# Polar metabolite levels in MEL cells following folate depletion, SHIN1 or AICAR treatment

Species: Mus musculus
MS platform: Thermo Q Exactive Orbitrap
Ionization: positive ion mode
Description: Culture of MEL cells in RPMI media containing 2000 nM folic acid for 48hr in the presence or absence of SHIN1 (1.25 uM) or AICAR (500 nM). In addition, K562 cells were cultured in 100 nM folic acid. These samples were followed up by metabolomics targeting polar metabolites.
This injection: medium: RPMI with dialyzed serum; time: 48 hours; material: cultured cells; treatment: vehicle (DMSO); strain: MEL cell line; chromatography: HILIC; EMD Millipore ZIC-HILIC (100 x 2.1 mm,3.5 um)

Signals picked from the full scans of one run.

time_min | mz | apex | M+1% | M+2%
12.18 | 506.945 | 3.6e6 | 21 | 15
12.20 | 212.095 | 2.7e7 | 7 | 1
12.20 | 210.061 | 4.0e6 | 7 | -
12.25 | 322.993 | 4.3e6 | 7 | 2
12.25 | 341.004 | 2.7e6 | 7 | 3
12.27 | 215.017 | 9.4e6 | 7 | 1
12.43 | 356.076 | 3.5e6 | 12 | 3
12.49 | 483.993 | 5.4e6 | 10 | 3
12.66 | 146.165 | 2.7e6 | - | -
12.78 | 146.165 | 3.6e6 | 8 | -
12.90 | 306.076 | 1.5e7 | 11 | 4
13.14 | 523.999 | 4.0e6 | 11 | 3
13.19 | 171.113 | 2.2e6 | - | -
13.26 | 155.127 | 3.8e6 | - | -
13.29 | 137.104 | 2.0e6 | - | -
13.46 | 155.127 | 1.0e7 | - | -
13.46 | 137.104 | 4.2e6 | - | -
13.46 | 246.181 | 4.1e6 | 12 | -
13.83 | 146.165 | 7.1e6 | - | -
13.88 | 176.117 | 2.4e6 | - | -
13.90 | 175.119 | 1.8e8 | 7 | -
13.95 | 130.098 | 3.9e6 | - | -
13.95 | 127.098 | 2.6e6 | - | -
13.98 | 185.128 | 3.5e7 | - | -
14.05 | 118.086 | 3.3e6 | - | -
14.65 | 158.166 | 3.2e6 | - | -
14.75 | 118.086 | 3.2e6 | - | -
14.75 | 89.108 | 2.3e6 | 5 | -
15.69 | 146.165 | 6.0e6 | - | -
15.92 | 118.086 | 3.0e6 | - | -
16.54 | 146.165 | 6.9e6 | - | -
17.04 | 118.086 | 2.8e6 | - | -
17.39 | 135.077 | 2.8e6 | - | -
17.49 | 135.077 | 3.2e6 | 6 | -
17.59 | 234.077 | 1.9e6 | 9 | -
17.86 | 208.939 | 6.4e6 | - | -
17.86 | 318.900 | 1.5e7 | - | -
17.86 | 358.893 | 3.1e6 | 4 | -
17.88 | 168.946 | 3.6e7 | - | -
17.88 | 530.830 | 4.0e6 | - | -
